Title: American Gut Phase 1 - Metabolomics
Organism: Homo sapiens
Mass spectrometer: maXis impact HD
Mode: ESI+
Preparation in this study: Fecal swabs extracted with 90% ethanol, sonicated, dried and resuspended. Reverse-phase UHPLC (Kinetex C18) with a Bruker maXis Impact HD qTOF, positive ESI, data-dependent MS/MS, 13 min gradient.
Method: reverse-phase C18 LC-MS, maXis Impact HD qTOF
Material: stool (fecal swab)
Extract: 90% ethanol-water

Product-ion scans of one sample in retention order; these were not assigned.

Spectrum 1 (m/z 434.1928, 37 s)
95.0637	64
111.0586	66
115.0358	60
122.0617	74
127.0877	48
127.1226	50
145.1009	70
147.1678	52
149.0212	48
169.0960	100
173.1576	62
183.0541	66
200.0554	78
201.0660	48
219.1315	56
228.1202	46
240.1735	46
252.0922	56
263.1346	48
264.1201	46
269.1430	58
296.1253	46
301.1505	52
317.1578	62
343.1071	48
349.0826	70
370.1430	48
374.1833	96
391.8064	74
392.1597	68
395.2032	70
405.0724	48
415.1591	54
416.1801	60
419.1550	68
427.1544	48

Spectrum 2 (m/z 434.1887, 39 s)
99.0428	8
112.1074	5
115.1232	7
137.1064	7
151.0898	5
159.0788	6
166.0639	6
169.0954	12
178.0577	7
178.1585	7
192.1123	6
194.0465	7
198.1495	6
199.1116	13
201.0746	13
205.0480	8
205.1475	7
225.0423	5
241.9986	5
245.0840	5
254.9072	5
257.1677	5
270.0456	6
310.6616	7
315.0917	6
317.0511	6
318.1746	8
323.1492	8
346.1617	5
392.1710	5
397.1131	6
404.9788	5
412.0776	6
416.1727	11
425.0885	5
434.1919	100

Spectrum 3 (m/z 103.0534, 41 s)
95.0464	4
103.0526	100

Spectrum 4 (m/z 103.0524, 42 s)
77.0373	5
95.0443	5
103.0547	100

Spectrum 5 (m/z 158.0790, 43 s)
84.0824	8
99.9588	4
100.0713	8
106.9921	11
111.0527	5
112.0740	13
116.9773	17
125.0003	13
126.9725	5
130.0480	5
139.0679	10
140.0675	6
141.9570	6
158.0800	100

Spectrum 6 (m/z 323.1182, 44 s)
108.0302	9
114.0537	8
128.0668	7
131.0477	6
134.0659	4
145.0666	8
166.0835	6
189.0630	7
205.8556	6
211.0996	6
241.0999	12
256.0286	4
256.0891	4
257.1312	8
257.9403	10
277.1601	7
286.0140	7
287.0608	6
321.0522	13
323.1200	100

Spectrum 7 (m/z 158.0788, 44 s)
106.9926	8
112.0720	10
116.0697	15
116.9734	9
124.9981	12
128.9480	8
141.9167	9
143.0662	9
146.9639	8
152.9953	7
158.0809	100

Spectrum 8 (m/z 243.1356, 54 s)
77.0018	62
103.0379	54
107.0831	46
126.0879	68
149.1000	65
161.0609	70
179.0368	62
180.9528	62
181.0446	68
189.1281	84
190.9151	84
197.1225	92
202.0245	100
202.1021	86
209.0791	92
212.0526	54
215.1344	78
224.0885	70
225.0566	46
225.0793	81
241.0850	76
243.1396	68

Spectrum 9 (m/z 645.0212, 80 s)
130.0327	36
167.0928	41
187.0799	22
194.9910	27
200.0890	31
258.1399	40
272.0714	58
276.1428	23
285.0687	35
292.9514	20
304.1145	27
304.8145	27
310.1212	27
314.9374	31
335.8882	27
339.0216	40
367.0083	40
385.0298	31
416.0262	23
426.1175	27
453.9996	31
460.0746	28
472.8678	25
475.2667	27
504.0376	30
508.3971	26
528.2407	31
529.0541	54
531.4839	21
556.8817	22
602.0226	52
620.3276	22
622.0327	25
624.9958	30
642.3226	31
645.0157	100

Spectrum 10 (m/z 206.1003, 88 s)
82.0639	5
115.0525	7
117.0562	4
117.0732	7
118.0660	13
119.0591	5
122.0903	3
130.0668	6
132.0786	9
140.9981	4
142.0736	4
143.0725	18
144.0785	26
145.0454	4
145.0789	8
146.0255	7
146.0586	97
147.0614	14
158.9693	7
159.0877	21
160.0896	5
170.0558	10
183.9214	5
188.0684	100
189.0429	3
189.0715	25
206.0979	4

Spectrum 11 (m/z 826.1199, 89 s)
146.0582	17
188.0696	28
203.1182	12
204.1168	9
205.0949	20
225.9358	9
244.9252	8
252.9300	10
285.9476	6
303.0640	8
329.9623	5
335.9253	5
418.2122	9
456.9290	10
457.9837	10
466.4333	10
475.8657	8
476.9509	6
477.9833	17
491.1670	9
540.0591	7
548.1226	8
556.0324	6
600.9882	7
615.9181	9
621.8950	10
622.0302	100
622.9883	8
627.1249	7
627.7749	9
635.0810	7
644.0234	16
669.0566	7
713.5518	8
736.9907	9
802.6646	7

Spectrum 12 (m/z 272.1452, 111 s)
103.0366	19
109.0234	6
110.0664	7
112.0866	6
114.0530	10
119.0502	7
121.0817	9
127.0741	19
130.0861	7
132.0486	8
132.0620	7
134.0444	8
142.0499	12
143.0827	10
151.1017	8
163.0763	10
177.1053	8
178.0975	7
187.0502	9
197.0840	6
198.1134	16
200.8593	7
203.1364	13
205.0904	7
208.0552	9
208.1256	8
213.1282	8
218.0864	9
225.1099	7
226.0821	8
243.9010	8
249.9764	8
253.1218	19
254.1311	18
272.1438	100

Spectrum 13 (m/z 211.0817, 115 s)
84.0789	7
96.0403	7
99.9879	6
102.9663	6
122.0619	6
123.0922	10
131.0730	10
133.0624	8
143.0682	8
147.9472	9
151.0428	9
154.0629	14
168.0589	6
169.1012	7
170.9568	12
179.0805	6
180.0934	8
182.1480	11
187.0309	6
196.0548	10
197.9585	5
211.0836	100

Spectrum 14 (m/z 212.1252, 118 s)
81.0680	12
124.0414	6
126.0646	23
128.0480	9
129.0697	11
143.9987	9
151.0083	9
151.0241	8
151.0591	8
152.0660	7
154.0602	50
165.0996	5
167.0838	6
172.8530	7
175.1241	13
181.0533	5
181.1008	8
193.0858	8
195.1229	19
196.0597	29
202.8419	8
212.1264	100

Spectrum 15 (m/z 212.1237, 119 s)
89.0474	10
118.0861	9
122.0622	9
142.0605	8
147.0936	9
152.0666	7
161.0699	12
165.1022	19
167.0387	11
167.0912	6
193.0990	9
196.0554	26
212.1241	100

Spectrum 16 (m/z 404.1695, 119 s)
84.0802	13
138.0609	6
140.1144	7
140.9265	6
150.0537	10
151.0527	6
171.0153	6
173.0973	7
175.1135	13
203.1324	7
211.0735	7
212.1066	7
213.1389	6
220.9211	6
231.0741	6
246.0006	7
250.0724	6
251.1017	7
251.1465	6
256.3035	6
260.0218	8
298.9878	8
304.1184	6
315.1281	8
324.1312	6
332.9378	6
352.2111	8
362.1751	7
364.0746	8
370.1915	7
375.1342	8
379.0949	6
385.2071	9
393.2083	6
402.1531	7
404.1702	100

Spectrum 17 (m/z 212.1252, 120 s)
81.0996	9
83.0592	7
117.0882	7
125.9831	13
126.0657	14
129.1032	6
140.0664	8
147.0950	10
154.0560	15
158.0250	7
160.0860	11
161.0264	8
162.0034	13
173.0919	6
193.0968	5
196.0587	6
196.1212	6
199.1032	9
212.1232	100

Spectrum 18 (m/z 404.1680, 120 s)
101.0585	9
140.1059	8
147.0743	7
150.0534	22
151.0542	12
155.1204	10
158.0334	10
161.0886	9
169.0557	8
196.0402	10
204.0809	7
205.0979	8
212.0978	16
214.1384	7
218.1553	9
229.1360	8
230.0982	7
240.1397	7
256.0603	11
256.0867	9
258.0662	11
259.1079	7
271.0614	7
292.1380	8
295.1084	7
304.1158	15
328.9688	9
343.1362	8
355.8671	9
362.1647	10
378.1232	9
381.1655	8
392.7058	9
395.1772	9
401.6637	8
404.1679	100

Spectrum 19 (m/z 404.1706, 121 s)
130.0560	7
141.1027	5
150.0523	23
151.0582	5
161.0675	11
178.0844	8
188.0681	5
190.0387	7
195.1133	6
196.1324	6
201.1037	6
204.1358	7
212.0978	9
230.1182	6
246.2960	8
252.1529	9
282.1415	5
312.1524	5
314.1841	6
323.0951	6
329.0974	6
345.1584	6
351.1213	5
358.2010	6
360.1764	7
372.9287	6
373.2111	9
376.1978	5
385.2076	8
387.1378	6
396.6571	6
397.1921	6
401.7163	7
402.1707	11
402.2319	7
404.1692	100

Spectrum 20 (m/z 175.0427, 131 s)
91.0558	3
93.0694	4
95.0051	5
97.0639	5
120.0235	5
126.0429	5
126.9395	6
128.1049	13
129.1089	4
133.0342	7
146.0430	21
147.0431	6
148.0399	4
150.9869	3
155.0468	22
157.0936	5
158.9919	3
175.0443	100

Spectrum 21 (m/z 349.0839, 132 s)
86.0890	3
112.0834	3
112.9956	3
124.1226	5
127.0471	3
133.0171	7
157.0741	4
159.0414	4
163.0272	5
163.0939	3
173.1236	3
175.0278	3
177.0422	8
186.1254	5
189.0407	3
195.0503	8
195.0693	5
201.0389	3
203.0586	7
214.1109	3
220.0027	5
221.0676	8
223.0611	15
224.1610	3
257.0765	3
277.1144	3
291.0190	4
291.0701	13
302.1240	4
305.1791	3
306.2065	3
331.0654	6
331.1269	4
339.6946	4
347.1539	4
349.0835	100

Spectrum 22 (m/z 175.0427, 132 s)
76.0241	2
104.0289	3
106.9895	1
114.9711	2
115.0039	2
117.0357	2
126.0035	3
126.0421	5
133.0336	9
146.0405	22
150.9970	3
151.9815	2
155.0472	17
156.0991	6
157.0429	2
157.0847	2
159.0343	4
161.0851	2
175.0432	100

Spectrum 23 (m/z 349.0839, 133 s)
116.0652	4
118.0894	3
120.0770	3
121.0857	3
134.1024	3
136.0613	4
136.9567	3
144.1013	4
151.0242	6
159.0345	6
169.1379	3
171.1118	3
177.0190	4
177.0418	11
195.0503	5
199.1423	8
203.0556	7
212.9637	3
219.0403	4
219.0751	3
221.0781	6
221.1284	3
221.9655	4
247.0494	3
247.0818	5
251.0741	4
291.0766	11
293.0809	4
301.1259	3
301.9827	3
307.0868	3
317.1086	3
318.9207	4
324.9854	3
347.1424	4
349.0862	100

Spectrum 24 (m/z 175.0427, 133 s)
91.0224	6
98.0089	3
113.0350	6
120.0792	2
124.0295	4
126.0412	3
128.1065	2
129.0636	2
130.1185	2
132.9762	5
133.0179	4
133.9816	3
141.0466	3
145.0517	4
146.0425	51
147.8653	2
148.0623	3
149.0078	3
151.0263	2
153.0168	4
155.0069	3
155.0444	35
156.0867	3
158.9697	4
159.0305	3
163.0285	2
175.0430	100

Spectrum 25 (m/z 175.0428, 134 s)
86.0580	2
112.9607	3
115.0824	4
117.0384	4
120.0218	5
126.0412	14
133.0307	14
137.0330	5
142.0401	4
146.0403	33
146.1298	5
147.0405	4
155.0136	3
155.0462	15
156.0973	3
158.0003	2
175.0428	100

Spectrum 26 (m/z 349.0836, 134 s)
127.0414	6
129.1006	5
139.1087	5
143.0868	8
156.0707	8
157.0587	5
158.0588	5
159.0487	5
165.0658	8
165.1275	5
177.0356	7
189.0323	7
190.0818	6
191.0399	5
195.0517	7
203.0334	5
203.0617	7
203.0819	5
204.0924	6
220.1336	6
221.0691	9
222.0582	6
227.1220	6
232.1153	7
247.0873	5
250.0015	5
251.0738	6
276.1382	5
283.1288	5
291.0751	6
303.1581	5
329.9108	5
331.0432	5
332.1109	6
347.1590	6
349.0836	100

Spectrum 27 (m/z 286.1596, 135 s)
84.0417	6
116.0444	7
116.0684	18
117.0697	6
119.0485	5
120.0522	10
139.0462	7
142.0306	4
143.1170	38
147.0385	5
158.0685	7
161.0684	6
171.1107	6
177.0687	5
180.1341	4
184.0842	5
191.1193	5
209.0549	6
212.1207	7
225.0903	5
232.1248	8
239.1418	6
241.1254	6
242.0076	4
242.0746	4
244.1618	4
250.0920	4
256.1267	4
259.0117	9
267.1065	5
276.1501	11
280.1243	6
282.0301	6
284.1822	10
286.1600	100

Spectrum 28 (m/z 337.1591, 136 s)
75.0437	10
108.0855	9
120.0657	8
132.1029	19
135.0857	7
137.0418	16
139.0461	8
147.0825	7
149.0254	8
149.0561	9
159.0929	9
160.0833	9
179.1446	8
181.0638	13
199.0910	7
203.1085	7
206.0533	7
207.0371	7
207.1115	10
207.9822	7
209.1319	11
218.0606	9
231.0589	7
234.1228	100
235.1267	18
237.1248	9
252.1336	9
253.1372	7
255.0533	9
256.1020	7
266.0772	8
278.1108	10
302.0876	12
318.7717	10
327.6654	10
335.1498	7

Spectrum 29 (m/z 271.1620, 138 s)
87.0466	9
97.0862	9
116.0675	5
124.0758	6
129.1013	15
137.0584	9
143.1211	6
147.0791	5
149.0877	7
152.0683	9
154.0823	6
171.1077	10
174.0869	7
191.1188	9
196.0989	5
206.9508	4
208.1337	10
209.1315	6
218.0586	8
221.1003	6
226.1130	5
228.1010	9
229.0903	6
234.0933	6
240.1543	9
244.0694	8
256.1014	9
271.1625	100

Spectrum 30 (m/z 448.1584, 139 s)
86.0946	6
102.0553	6
117.0516	5
130.0615	6
137.0549	5
138.0547	5
143.0252	6
148.0611	5
170.0595	5
173.1274	5
178.0836	6
182.0992	5
183.0962	5
197.0586	5
205.0904	6
241.0798	6
265.0453	6
265.1953	5
269.0365	6
284.0881	7
291.1653	5
294.0992	6
300.0970	5
330.1593	5
340.1630	5
343.1621	5
350.9806	6
388.1163	5
429.2462	5
431.2290	5
432.1353	9
442.1451	5
445.2492	5
446.0568	14
446.2357	8
448.1579	100

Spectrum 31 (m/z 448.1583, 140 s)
99.0449	6
116.0742	7
124.0732	7
125.0276	6
145.0449	9
153.0515	6
173.0516	7
178.0877	12
181.0426	9
187.0754	9
187.1400	7
193.0433	7
204.0424	7
211.0243	6
215.0345	9
218.0638	7
255.1396	7
264.1297	7
268.1990	7
277.0725	6
289.0163	8
295.1088	7
309.0677	6
348.0330	12
363.0358	7
374.1272	8
399.1550	6
404.1729	11
417.1271	8
429.2269	6
431.1388	6
437.1847	9
446.1137	7
446.1839	7
446.2612	9
448.1585	100

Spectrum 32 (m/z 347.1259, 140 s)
84.0419	19
84.0715	19
86.0990	24
123.0731	27
133.0854	43
142.0836	19
152.0781	20
160.0994	22
167.0873	38
193.1019	29
195.0784	25
199.0787	20
199.1769	20
200.1524	25
201.1210	57
210.0817	24
219.0957	46
223.0597	20
226.0775	25
227.1590	31
228.1314	28
229.1171	37
241.0557	22
251.0486	26
265.0973	24
280.1710	33
283.0970	29
300.1166	50
318.6567	21
328.1822	27
329.1632	33
329.2014	23
330.1645	20
345.1539	20
345.2020	23
347.1227	100

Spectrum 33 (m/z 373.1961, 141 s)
95.0457	11
123.0447	11
126.0531	9
129.0675	13
140.0610	12
147.0516	10
152.9893	12
157.1375	10
166.0202	10
171.0769	11
176.0901	11
182.0985	9
189.0930	10
222.9639	9
223.0571	21
225.1626	14
235.1073	9
244.0969	11
247.9361	10
250.1037	9
251.0736	10
251.1358	37
282.1598	16
284.0818	9
287.0694	14
296.1691	12
297.1746	11
299.1558	39
308.1469	10
312.1224	11
313.1922	11
339.1498	10
341.1698	100
364.0823	9
371.1881	28
371.2520	10

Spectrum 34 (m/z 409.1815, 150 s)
349.1833	18
350.1897	4
407.1874	100
409.1836	15

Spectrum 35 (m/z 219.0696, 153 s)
112.0884	2
117.0406	3
120.0271	2
122.0402	2
126.0446	4
127.1057	2
130.0317	2
130.9966	2
132.9785	2
133.0326	2
137.0354	2
137.1329	2
139.0494	17
141.0527	2
146.0399	11
147.0407	2
149.1298	2
152.0569	2
154.0541	2
155.0456	9
159.0492	4
161.0656	12
163.0222	2
168.0545	24
169.0517	4
176.1243	2
176.9994	2
177.0411	3
180.0596	2
181.0627	6
190.0668	42
191.0670	4
195.0463	3
207.0528	2
209.0828	2
219.0702	100

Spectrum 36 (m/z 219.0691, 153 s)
95.0237	2
101.0567	2
103.0343	3
108.0327	2
111.0198	1
117.0171	3
122.0324	2
126.0433	2
133.0127	2
134.9579	2
135.0471	2
136.0687	2
137.0386	2
139.0505	3
143.0620	1
145.0136	3
146.0391	11
148.0554	5
152.9662	1
159.0487	6
161.0636	10
163.0279	2
164.0901	2
168.0528	12
177.0504	2
181.0623	6
181.1182	2
182.0532	1
182.1561	1
190.0681	20
196.0649	2
196.9583	2
200.0707	3
203.0554	2
217.1181	1
219.0693	100

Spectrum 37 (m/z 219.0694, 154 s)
82.9804	3
103.0424	2
109.1005	5
111.0206	4
116.0875	5
132.0423	4
133.0516	5
137.0969	4
139.0507	14
139.0684	8
141.0478	4
145.0143	4
146.0403	35
151.0215	4
155.0491	3
156.0778	3
156.0995	5
157.0111	6
159.0504	4
161.0676	15
163.0252	3
167.1376	5
168.0534	20
169.0452	5
176.0748	4
177.0558	5
181.0586	12
184.0465	4
190.0683	34
195.0516	4
200.1181	3
207.0478	4
219.0669	100

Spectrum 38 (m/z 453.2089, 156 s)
80.0519	64
86.0942	69
128.0239	76
133.0878	56
137.0584	62
143.0852	76
166.0287	58
166.1168	56
178.0681	64
199.1072	71
205.0632	60
213.0051	100
238.1665	56
245.0329	76
261.0401	58
264.1287	64
267.1485	69
268.1318	64
271.1158	64
287.6837	80
299.0662	56
301.0814	56
331.6941	82
338.1559	62
345.1868	58
350.1636	98
383.1869	78
391.2124	82
400.7237	71
411.8526	71
415.1926	80
442.1792	82
443.1183	64
448.5500	60
451.2216	87
451.2639	84

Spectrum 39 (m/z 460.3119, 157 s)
84.0416	10
103.0403	9
117.0680	9
120.0091	11
133.0866	11
136.0723	10
137.0612	24
156.1038	13
163.0306	12
165.0530	10
169.0824	13
182.0571	10
187.0766	15
201.0583	14
214.0748	10
214.1519	10
225.0938	10
249.1594	19
262.0637	13
275.0963	11
277.1551	12
281.1276	11
294.1374	10
307.1158	11
316.1689	13
323.0598	11
334.1393	12
364.7069	12
364.7847	10
400.1818	13
415.2494	32
423.0081	13
442.1104	12
458.2400	18
458.7641	10
460.3109	100

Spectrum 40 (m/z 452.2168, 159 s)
393.2091	45
394.2113	6
452.2166	100
